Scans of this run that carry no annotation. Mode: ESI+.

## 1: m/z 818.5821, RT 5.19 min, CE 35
masses <- c(89.0597, 113.8455, 133.0860, 147.0004, 181.1647, 184.0739, 190.2122, 263.9035, 505.1874, 524.6555, 668.9952)
heights <- c(67, 44, 100, 48, 56, 76, 50, 59, 63, 69, 84)

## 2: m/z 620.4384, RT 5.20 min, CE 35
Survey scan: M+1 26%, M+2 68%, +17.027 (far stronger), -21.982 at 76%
masses <- c(89.0597, 121.0647, 133.0859, 227.2004, 233.1895, 277.2161, 278.8652, 403.1986, 413.7071, 603.4116, 620.4415)
heights <- c(54, 27, 41, 28, 32, 39, 19, 20, 21, 39, 100)

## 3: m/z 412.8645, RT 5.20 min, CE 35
masses <- c(67.9363, 87.0441, 282.9057)
heights <- c(38, 61, 100)

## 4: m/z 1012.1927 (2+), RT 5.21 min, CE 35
masses <- c(173.4550, 173.4646, 216.7433, 240.9127, 458.9433, 483.1746, 540.3464, 818.5771, 1000.1184, 1276.8431, 1765.4886)
heights <- c(46, 100, 12, 11, 12, 12, 12, 14, 15, 13, 13)

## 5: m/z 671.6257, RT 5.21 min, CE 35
masses <- c(87.8643, 89.0598, 91.0575, 133.0859, 242.1510, 349.6771, 356.0704, 458.6960)
heights <- c(47, 83, 52, 100, 41, 46, 46, 42)

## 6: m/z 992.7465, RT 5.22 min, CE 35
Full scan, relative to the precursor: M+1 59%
masses <- c(98.9880, 139.9307, 161.9346, 165.8599, 242.1479, 285.3524, 355.7961, 544.1371, 552.3648, 902.0824)
heights <- c(43, 57, 68, 63, 86, 86, 80, 94, 100, 81)

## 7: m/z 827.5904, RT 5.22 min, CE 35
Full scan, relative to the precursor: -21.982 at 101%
masses <- c(89.0597, 99.0498, 141.8445, 184.0734, 296.0422, 298.7274, 595.1208, 656.7422, 759.5020, 763.5482, 764.8893, 781.4750)
heights <- c(11, 8, 13, 100, 18, 20, 17, 21, 21, 22, 18, 40)

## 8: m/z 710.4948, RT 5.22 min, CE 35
masses <- c(89.0602, 121.1568, 133.0865, 708.2059)
heights <- c(100, 33, 74, 37)

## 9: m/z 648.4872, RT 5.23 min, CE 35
masses <- c(173.4612, 418.1986, 540.1264)
heights <- c(100, 7, 9)

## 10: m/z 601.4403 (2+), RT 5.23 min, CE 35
masses <- c(121.2239, 126.5270, 131.6090, 133.0858, 133.0905, 140.2972, 173.4618, 177.1119, 190.3998, 203.3569, 221.1389, 246.3644, 299.4390, 361.1772, 416.2596, 502.3265, 549.7518, 569.9074, 603.4612, 671.1954, 727.0661, 809.2491)
heights <- c(6, 7, 7, 35, 6, 7, 100, 10, 7, 9, 12, 8, 8, 8, 10, 10, 10, 9, 12, 10, 10, 10)

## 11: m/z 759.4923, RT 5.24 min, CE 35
masses <- c(86.0962, 93.9322, 121.9568, 177.0486, 180.9571, 181.1635, 198.9681, 216.9785, 259.9117, 311.2253, 316.9994, 416.1896, 444.2213, 549.2319, 599.4396, 624.4046, 634.7932, 654.4160, 759.4971)
heights <- c(4, 3, 4, 5, 9, 6, 16, 13, 6, 6, 6, 22, 24, 6, 7, 7, 7, 12, 100)

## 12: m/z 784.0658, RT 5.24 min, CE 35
masses <- c(89.0597, 110.0497, 114.0953, 119.1453, 133.0853, 160.1071, 168.9055, 187.1053, 225.2626, 464.2350, 510.9356, 561.1611)
heights <- c(95, 50, 51, 67, 75, 73, 86, 100, 94, 89, 90, 97)

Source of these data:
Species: Homo sapiens
MS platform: Obitrap ID-X Tribrid
Run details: decomposition stage: Fresh; time: 2-10 days (fresh, pre-placement); clinical group: deceased body donor; material: tibial bone; method: reversed-phase C18, positive ESI, lipidomics
Study: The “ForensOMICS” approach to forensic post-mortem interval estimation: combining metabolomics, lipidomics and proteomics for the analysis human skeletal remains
